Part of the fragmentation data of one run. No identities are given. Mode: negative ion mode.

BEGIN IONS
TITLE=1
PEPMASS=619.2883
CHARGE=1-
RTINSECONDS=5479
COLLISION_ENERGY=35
223.0183 26
240.9876 34
259.1316 9
303.3423 62
315.1274 100
333.2005 16
439.2863 3
547.3787 1
END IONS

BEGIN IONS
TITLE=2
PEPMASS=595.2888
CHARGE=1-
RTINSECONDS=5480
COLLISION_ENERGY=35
223.0078 51
241.0403 89
258.3201 3
285.3123 3
292.7543 3
315.1380 100
333.0530 15
357.2958 3
405.3538 7
420.1158 3
462.7473 7
506.3690 4
507.1794 6
519.2825 5
521.3615 4
534.5900 8
549.3516 11
551.4114 39
559.4884 4
562.4044 3
576.9123 9
579.5886 3
END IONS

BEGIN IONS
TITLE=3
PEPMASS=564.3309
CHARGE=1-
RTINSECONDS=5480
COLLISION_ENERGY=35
504.3401 100
527.9024 2
END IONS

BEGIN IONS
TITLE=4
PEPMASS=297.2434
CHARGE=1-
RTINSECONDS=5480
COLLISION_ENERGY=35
141.0540 1
151.0924 1
157.1216 2
169.0200 30
171.0324 23
180.9157 1
183.0168 4
185.0475 4
197.1534 3
253.2222 15
261.2327 1
279.2645 100
280.2333 2
END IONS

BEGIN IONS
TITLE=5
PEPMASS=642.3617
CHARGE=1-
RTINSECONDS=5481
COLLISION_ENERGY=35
283.2366 16
387.3644 1
480.3580 100
522.4218 2
552.3945 1
579.9418 1
594.6839 1
624.1944 2
END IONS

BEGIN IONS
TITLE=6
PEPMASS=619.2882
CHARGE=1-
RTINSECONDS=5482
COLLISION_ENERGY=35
205.2439 1
223.0814 23
241.0650 36
259.1640 12
285.2900 1
286.0435 1
303.3235 40
315.0548 100
315.9376 1
333.1199 12
457.3895 1
END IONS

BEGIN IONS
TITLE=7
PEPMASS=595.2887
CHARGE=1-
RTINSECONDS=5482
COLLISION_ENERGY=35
171.0431 6
223.0906 34
240.9799 70
251.1670 2
259.0253 3
279.3175 39
315.1572 100
333.2381 9
415.4765 7
461.4749 2
503.4503 2
504.5495 5
517.2224 2
518.3155 4
521.2308 2
531.2348 3
550.1805 5
551.3361 18
559.2712 7
562.3265 8
576.6708 5
577.3408 4
END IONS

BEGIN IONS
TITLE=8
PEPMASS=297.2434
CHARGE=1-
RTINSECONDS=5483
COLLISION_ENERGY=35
140.8931 2
155.1419 1
157.0523 3
169.1548 30
171.0242 24
183.1077 3
185.0893 5
197.0163 4
225.2277 1
253.3091 15
277.2637 1
279.2413 100
281.2200 1
END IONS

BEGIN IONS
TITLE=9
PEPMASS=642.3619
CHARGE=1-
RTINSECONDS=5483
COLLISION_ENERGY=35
283.2783 18
419.3575 1
437.3612 1
480.3500 100
522.5112 3
552.5520 6
566.4236 1
579.1650 1
606.4007 1
END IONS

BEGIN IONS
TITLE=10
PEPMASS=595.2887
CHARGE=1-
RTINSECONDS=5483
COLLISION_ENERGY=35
223.0211 28
241.0249 60
242.0402 2
259.1292 3
279.3044 24
280.1747 4
315.0673 100
316.1744 8
333.1428 7
334.3267 1
406.8707 1
416.3279 3
467.3591 1
512.0732 1
531.6857 1
536.3793 2
542.2374 3
546.0502 2
551.3881 7
552.3000 7
560.1683 1
577.5959 3
END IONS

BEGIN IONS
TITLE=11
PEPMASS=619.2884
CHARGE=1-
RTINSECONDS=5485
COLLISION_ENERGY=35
223.0711 28
241.0874 34
259.2620 9
303.3542 65
315.0784 100
333.1185 16
439.2051 3
457.3923 2
525.3958 1
583.2571 1
END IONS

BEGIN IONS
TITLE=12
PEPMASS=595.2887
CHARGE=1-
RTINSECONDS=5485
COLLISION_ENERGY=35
223.1124 25
241.0909 67
250.1901 3
259.0126 3
279.3099 33
312.8810 3
315.0899 100
333.0970 12
405.3348 1
406.3343 2
415.1191 2
458.8157 3
462.3651 8
507.1105 4
518.5486 1
527.3029 2
550.6960 7
551.4180 27
557.4672 2
564.2737 2
576.3148 2
577.4335 6
END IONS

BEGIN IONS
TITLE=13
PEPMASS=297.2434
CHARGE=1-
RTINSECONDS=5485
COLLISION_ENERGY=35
127.1624 2
153.1022 1
157.1385 1
169.1384 31
171.0596 42
179.0725 2
183.0862 5
184.0586 1
185.1757 5
197.1734 4
225.2197 1
235.1543 1
237.1982 2
251.2771 7
253.2494 21
260.0341 2
261.1283 2
261.8455 2
279.2633 100
280.2986 2
281.1990 2
END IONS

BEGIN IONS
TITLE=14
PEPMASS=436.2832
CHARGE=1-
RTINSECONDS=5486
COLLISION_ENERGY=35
139.9799 5
152.9821 1
195.9677 17
197.1323 6
198.0666 2
239.2008 3
375.4394 3
376.3915 18
377.3609 100
378.4083 3
394.3407 1
395.3335 2
419.3802 1
END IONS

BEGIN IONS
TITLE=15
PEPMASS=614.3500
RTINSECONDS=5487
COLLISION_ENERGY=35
554.4155 100
END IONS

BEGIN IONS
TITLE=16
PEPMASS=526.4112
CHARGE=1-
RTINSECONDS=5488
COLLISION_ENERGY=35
226.9583 8
227.8443 6
229.8737 3
236.9652 6
279.1605 18
337.3647 100
357.2808 13
421.5060 4
434.0394 4
439.2006 13
452.4451 7
466.3395 33
469.9891 5
479.1942 5
480.0074 6
483.2036 5
488.3369 13
490.1867 32
507.5024 9
508.3033 11
509.2604 33
512.3524 6
END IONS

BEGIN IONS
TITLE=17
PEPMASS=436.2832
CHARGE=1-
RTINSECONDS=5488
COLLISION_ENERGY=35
139.8994 5
152.9478 1
195.9919 11
197.0761 4
240.2888 2
376.2589 11
377.3325 100
378.4430 8
395.4748 2
END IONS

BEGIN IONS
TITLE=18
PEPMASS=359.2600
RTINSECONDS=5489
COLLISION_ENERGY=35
341.3142 100
343.2593 3
END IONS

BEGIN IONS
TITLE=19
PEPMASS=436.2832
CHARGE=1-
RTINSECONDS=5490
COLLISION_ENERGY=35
140.0161 8
152.8797 2
195.9794 100
239.2871 27
375.2818 83
376.4355 1
393.4110 3
417.4641 1
418.3994 1
END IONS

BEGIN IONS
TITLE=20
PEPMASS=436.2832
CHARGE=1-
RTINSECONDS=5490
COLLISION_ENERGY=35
140.0082 4
196.0428 7
196.9960 2
240.2573 2
377.3499 100
378.3654 6
394.2940 2
395.4602 5
END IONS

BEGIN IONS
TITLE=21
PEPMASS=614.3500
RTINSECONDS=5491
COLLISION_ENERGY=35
554.4335 100
END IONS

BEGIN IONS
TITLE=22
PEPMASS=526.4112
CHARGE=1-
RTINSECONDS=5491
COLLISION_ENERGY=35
186.9712 5
253.0348 3
293.0058 8
337.4166 100
357.4163 12
404.2255 5
416.3504 3
426.2420 3
439.3287 15
443.3036 3
458.4929 3
463.9820 18
466.4186 54
480.0596 22
481.3663 8
482.3193 16
488.0161 22
490.0572 17
491.5117 5
508.3976 22
509.4589 41
511.4241 4
END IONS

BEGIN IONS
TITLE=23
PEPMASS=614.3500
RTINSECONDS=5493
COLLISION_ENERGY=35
554.3964 100
END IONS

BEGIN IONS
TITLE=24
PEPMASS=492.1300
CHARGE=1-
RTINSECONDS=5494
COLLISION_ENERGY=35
255.1572 3
449.2081 2
454.1782 51
455.3019 27
456.2520 100
457.2468 2
473.3123 2
474.7035 1
END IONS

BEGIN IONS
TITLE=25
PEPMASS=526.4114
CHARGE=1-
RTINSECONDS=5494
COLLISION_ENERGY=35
340.0745 14
380.2755 11
383.3792 17
423.2328 23
428.6588 11
439.3522 15
452.4390 14
465.8762 21
466.5253 45
472.4146 15
478.3430 38
480.1415 40
482.4070 15
483.2986 12
484.3292 11
487.9843 25
489.9706 65
490.8572 25
494.0825 17
508.1205 100
509.2997 31
512.3104 11
END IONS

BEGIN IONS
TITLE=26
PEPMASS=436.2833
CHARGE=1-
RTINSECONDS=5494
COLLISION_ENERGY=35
139.8968 11
152.9754 4
196.0371 100
197.1282 6
240.2679 3
375.3119 60
376.2947 18
377.3686 67
393.3971 4
394.2446 1
395.3664 4
END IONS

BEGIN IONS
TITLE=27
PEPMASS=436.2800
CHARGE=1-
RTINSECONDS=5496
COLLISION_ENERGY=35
139.9908 9
153.0088 3
195.9902 100
239.2603 30
364.0962 2
375.3653 93
376.3767 1
391.4338 1
393.3856 4
417.4363 2
END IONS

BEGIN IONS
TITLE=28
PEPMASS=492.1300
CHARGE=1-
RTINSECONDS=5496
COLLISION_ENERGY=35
255.2209 2
447.3507 1
454.1879 43
455.3446 21
456.2439 100
457.1514 2
473.2469 2
END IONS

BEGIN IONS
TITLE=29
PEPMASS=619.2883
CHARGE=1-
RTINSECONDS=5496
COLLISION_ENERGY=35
206.1422 2
223.0519 24
224.0834 7
241.0671 48
242.0794 19
243.0638 4
259.1555 3
260.2937 6
303.3396 23
305.3578 10
315.0991 100
316.0928 43
317.1451 11
333.1241 15
334.1940 6
423.2060 2
440.2441 3
561.7839 2
575.5289 2
584.6829 2
589.5983 4
603.4971 3
END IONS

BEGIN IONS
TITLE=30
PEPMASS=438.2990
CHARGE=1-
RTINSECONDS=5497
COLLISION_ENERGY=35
140.0636 3
377.3586 100
378.4334 24
395.2936 3
END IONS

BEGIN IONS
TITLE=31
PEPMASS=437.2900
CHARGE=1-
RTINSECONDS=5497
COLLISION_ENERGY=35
139.9772 10
152.8869 2
196.0458 73
197.0478 5
239.2651 20
375.2974 47
376.3467 12
377.2962 100
393.3098 3
395.2530 2
401.3187 1
419.4360 2
END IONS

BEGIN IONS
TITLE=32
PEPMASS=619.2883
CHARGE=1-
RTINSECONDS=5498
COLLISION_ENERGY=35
205.1766 2
223.0058 28
224.0776 2
241.0134 37
241.8615 2
259.1671 13
303.2558 53
304.3633 10
315.0544 100
316.1349 10
333.1770 12
439.2785 2
END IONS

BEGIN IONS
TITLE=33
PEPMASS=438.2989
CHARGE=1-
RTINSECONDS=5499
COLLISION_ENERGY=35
139.9246 3
377.3263 100
378.3175 25
395.2747 3
END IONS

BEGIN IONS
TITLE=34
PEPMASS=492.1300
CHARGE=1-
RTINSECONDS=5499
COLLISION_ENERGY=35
255.2963 1
454.2308 48
455.2801 27
456.2405 100
457.2815 2
473.3878 2
END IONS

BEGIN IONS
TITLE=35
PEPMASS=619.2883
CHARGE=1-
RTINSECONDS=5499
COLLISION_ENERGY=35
223.0495 53
224.0764 14
225.1069 2
241.0632 76
242.0817 24
243.1309 4
259.2542 8
261.2418 2
304.2996 57
305.3366 4
315.0659 100
316.0471 51
317.2339 21
333.1612 13
334.3105 8
335.1180 5
367.3102 2
403.3219 2
530.6336 2
575.4875 5
584.4741 2
602.7552 2
END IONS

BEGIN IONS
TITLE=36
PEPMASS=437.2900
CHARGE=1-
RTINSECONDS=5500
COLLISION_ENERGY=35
140.0060 5
152.8752 2
196.0644 54
197.0252 4
239.2515 9
240.2391 2
375.2869 35
376.3192 10
377.4384 100
393.3115 2
395.3795 4
END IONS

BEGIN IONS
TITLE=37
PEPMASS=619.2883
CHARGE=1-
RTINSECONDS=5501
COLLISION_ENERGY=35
223.0316 26
224.0341 2
241.0783 36
259.2026 8
260.2766 2
303.2986 39
304.2807 10
315.1264 100
316.2087 11
333.1709 14
439.2528 5
440.5332 2
END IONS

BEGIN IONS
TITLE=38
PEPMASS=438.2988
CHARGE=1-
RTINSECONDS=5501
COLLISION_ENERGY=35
139.9931 3
377.3440 100
378.3365 19
395.3962 4
END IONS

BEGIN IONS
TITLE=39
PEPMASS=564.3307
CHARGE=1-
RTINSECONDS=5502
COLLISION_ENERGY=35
488.2488 1
496.3637 4
504.3553 100
528.1927 4
549.1826 1
END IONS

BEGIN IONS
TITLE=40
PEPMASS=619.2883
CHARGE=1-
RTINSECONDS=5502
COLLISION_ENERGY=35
222.9574 31
223.9621 8
225.1739 4
241.0319 60
241.9315 14
242.9505 5
259.0593 7
303.3263 21
304.3426 51
315.1191 100
316.1505 51
317.1563 17
333.0529 12
334.1649 10
439.2120 2
440.3716 7
531.2009 3
561.5327 2
575.0976 2
576.4350 3
602.7755 3
603.6362 5
END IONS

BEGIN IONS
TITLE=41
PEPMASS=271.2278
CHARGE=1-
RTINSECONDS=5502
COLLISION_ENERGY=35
184.2097 8
197.2266 13
198.1576 56
226.2390 100
228.2712 7
252.2780 2
254.2549 44
END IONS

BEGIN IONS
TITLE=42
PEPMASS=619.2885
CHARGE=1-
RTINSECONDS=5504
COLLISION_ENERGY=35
205.1429 1
222.9761 30
241.0479 41
242.0654 2
259.2749 13
303.2653 54
304.3600 12
315.1304 100
316.0644 10
333.1983 16
439.1568 3
457.3222 2
574.0021 2
END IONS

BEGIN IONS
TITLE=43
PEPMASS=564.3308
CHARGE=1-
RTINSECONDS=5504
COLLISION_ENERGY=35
279.3076 2
496.3910 2
504.3793 100
505.1965 1
519.9894 1
528.3599 2
END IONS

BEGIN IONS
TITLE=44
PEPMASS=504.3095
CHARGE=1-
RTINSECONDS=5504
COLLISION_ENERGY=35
214.0529 1
279.2578 27
307.3311 100
436.4311 11
468.1705 21
469.2318 3
END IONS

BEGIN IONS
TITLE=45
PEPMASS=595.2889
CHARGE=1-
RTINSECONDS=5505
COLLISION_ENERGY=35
171.1699 1
223.0356 36
241.0561 57
242.0899 4
259.0508 4
271.3320 2
279.3355 33
280.2023 7
315.1266 100
316.1496 9
333.2632 9
362.1815 4
415.2075 3
433.4130 2
503.6959 2
515.3101 2
542.2946 2
551.2511 3
552.0781 1
559.5391 2
577.4321 4
579.4287 3
END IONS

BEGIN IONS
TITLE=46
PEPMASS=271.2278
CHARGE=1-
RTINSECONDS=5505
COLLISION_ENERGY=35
184.2382 5
197.1545 15
198.1840 58
226.1722 100
228.2401 3
252.1376 4
254.2129 39
256.1505 1
END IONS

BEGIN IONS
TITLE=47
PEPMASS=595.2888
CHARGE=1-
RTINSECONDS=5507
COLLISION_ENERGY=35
223.0407 36
241.0823 63
259.0782 2
279.2243 36
315.0624 100
327.9927 2
333.1070 9
341.1280 2
436.3885 1
504.3068 2
505.5506 3
507.3962 4
522.2235 4
527.3985 2
531.0078 2
533.1567 2
534.3909 2
550.9931 4
551.5955 1
559.1667 3
576.5690 2
577.6608 5
END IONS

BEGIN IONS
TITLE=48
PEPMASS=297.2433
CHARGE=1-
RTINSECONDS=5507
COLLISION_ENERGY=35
141.1468 2
153.1249 2
155.0758 16
169.1248 7
171.0602 48
183.0743 4
185.0674 2
197.1301 5
225.1073 2
235.2951 1
237.1641 2
251.2418 4
253.2933 17
261.9221 5
277.2781 2
279.2650 100
280.2076 2
281.0994 1
END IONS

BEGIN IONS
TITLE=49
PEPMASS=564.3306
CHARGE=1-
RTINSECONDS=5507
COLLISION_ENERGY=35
496.2319 3
504.3301 100
526.3765 1
528.3616 1
546.4173 2
END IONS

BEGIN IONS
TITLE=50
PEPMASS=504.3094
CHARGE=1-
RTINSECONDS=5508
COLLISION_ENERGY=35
279.2719 15
307.3730 100
436.3774 6
466.2630 1
468.1961 14
469.2057 3
END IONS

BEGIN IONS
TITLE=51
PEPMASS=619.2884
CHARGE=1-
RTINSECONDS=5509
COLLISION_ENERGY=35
205.2102 2
222.9889 22
241.1046 31
259.1891 8
303.3748 52
315.0555 100
333.2101 14
439.2052 3
470.5353 1
END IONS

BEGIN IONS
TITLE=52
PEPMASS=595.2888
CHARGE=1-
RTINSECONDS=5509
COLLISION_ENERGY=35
170.9047 3
205.0756 4
223.0084 38
241.0670 43
259.1943 4
279.2246 45
315.1538 100
328.2461 2
333.1685 20
397.2775 3
421.3918 2
461.5033 3
503.4360 2
523.0775 2
531.1249 4
534.5028 2
535.7228 4
541.5746 2
551.3425 5
559.3508 3
576.2020 4
577.4760 4
END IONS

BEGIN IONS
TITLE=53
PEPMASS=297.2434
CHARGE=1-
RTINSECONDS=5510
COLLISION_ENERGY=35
140.9695 2
155.0099 19
157.1844 2
169.1482 4
171.1056 51
183.1460 2
185.0606 3
197.1992 3
213.1004 1
225.2267 3
251.2620 5
252.2727 3
253.2327 24
261.2375 9
261.9758 5
269.1770 2
279.2245 100
280.1995 3
END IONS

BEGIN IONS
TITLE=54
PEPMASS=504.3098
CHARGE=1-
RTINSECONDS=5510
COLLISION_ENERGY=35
196.0343 2
214.0768 1
279.3150 13
307.3036 100
436.3668 4
468.2276 8
469.3161 2
END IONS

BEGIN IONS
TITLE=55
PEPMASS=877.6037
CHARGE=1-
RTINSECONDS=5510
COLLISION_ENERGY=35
283.2858 35
295.0245 32
401.1351 40
411.2686 21
437.3644 100
438.5167 55
518.9894 9
578.5029 80
580.7157 49
581.3404 41
595.3643 9
597.0534 25
599.6046 33
725.7143 33
746.8721 11
809.2167 43
817.6398 73
818.4229 18
832.4220 68
833.7556 16
841.2860 56
849.5688 21
END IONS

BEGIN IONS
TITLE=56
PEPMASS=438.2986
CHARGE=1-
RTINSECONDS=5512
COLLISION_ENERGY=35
140.0063 3
196.0930 1
377.3479 100
378.3675 6
395.3705 3
END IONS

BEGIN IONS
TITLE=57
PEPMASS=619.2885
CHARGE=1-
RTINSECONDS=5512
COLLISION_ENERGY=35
223.0129 24
241.0776 29
259.2536 9
303.2829 47
315.0690 100
333.1366 14
457.2971 2
583.0445 2
589.4523 1
600.3893 1
601.4717 1
END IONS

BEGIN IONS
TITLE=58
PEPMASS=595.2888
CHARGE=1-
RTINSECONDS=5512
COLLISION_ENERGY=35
171.0007 2
223.0625 37
241.0908 59
279.3176 52
315.1607 100
333.1395 20
350.3586 1
381.4071 3
415.4035 7
433.2653 1
448.1655 2
463.3448 2
508.9005 4
524.4061 3
532.6773 2
541.4839 4
549.0771 2
550.5246 2
559.1525 2
576.2320 3
577.3655 4
579.1090 2
END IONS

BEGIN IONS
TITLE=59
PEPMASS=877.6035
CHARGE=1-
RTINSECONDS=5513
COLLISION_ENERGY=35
294.3555 8
295.2047 7
415.0612 5
431.1495 15
437.4792 8
438.5153 100
457.0423 10
503.5115 6
515.2219 9
517.5264 3
579.2328 7
581.4241 18
593.4498 7
673.6262 7
804.7284 4
827.3774 5
841.4869 27
843.0844 7
859.8309 9
862.5763 2
END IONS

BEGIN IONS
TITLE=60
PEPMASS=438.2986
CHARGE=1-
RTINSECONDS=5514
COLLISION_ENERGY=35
139.9685 3
377.3253 100
378.4605 5
395.2682 3
END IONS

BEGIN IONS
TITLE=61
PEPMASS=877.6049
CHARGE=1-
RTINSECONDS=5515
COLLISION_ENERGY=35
283.3544 18
324.1312 11
353.4324 5
377.2790 3
431.3463 3
436.4536 18
438.2958 100
529.1013 3
580.1911 2
581.4236 2
599.3434 8
605.3101 4
621.2518 3
749.3954 26
781.6964 4
815.5998 5
841.4709 6
859.6118 5
END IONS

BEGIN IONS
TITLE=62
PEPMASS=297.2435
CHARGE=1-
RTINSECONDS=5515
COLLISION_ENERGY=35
125.0188 3
141.0487 1
155.0454 33
169.1391 3
171.1697 42
179.1282 2
183.1128 3
197.0791 4
251.2263 6
253.2491 28
262.1054 1
279.2171 100
280.2263 1
281.2019 2
END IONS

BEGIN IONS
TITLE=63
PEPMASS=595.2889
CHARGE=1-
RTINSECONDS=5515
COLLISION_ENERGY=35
222.9663 31
224.1440 2
241.1070 53
242.0525 3
279.3483 29
280.3246 6
296.0483 1
315.0917 100
316.0596 7
325.1003 1
333.1477 11
433.2914 1
503.4868 2
510.2781 2
527.2170 1
552.5156 1
560.0161 2
577.5126 4
580.4326 1
END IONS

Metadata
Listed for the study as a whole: food metagenome, blank sample
MS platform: LTQ-FT (Thermo Fisher Scientific)
Run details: organism: food metagenome; food: Pork sausage Vienna
Dataset: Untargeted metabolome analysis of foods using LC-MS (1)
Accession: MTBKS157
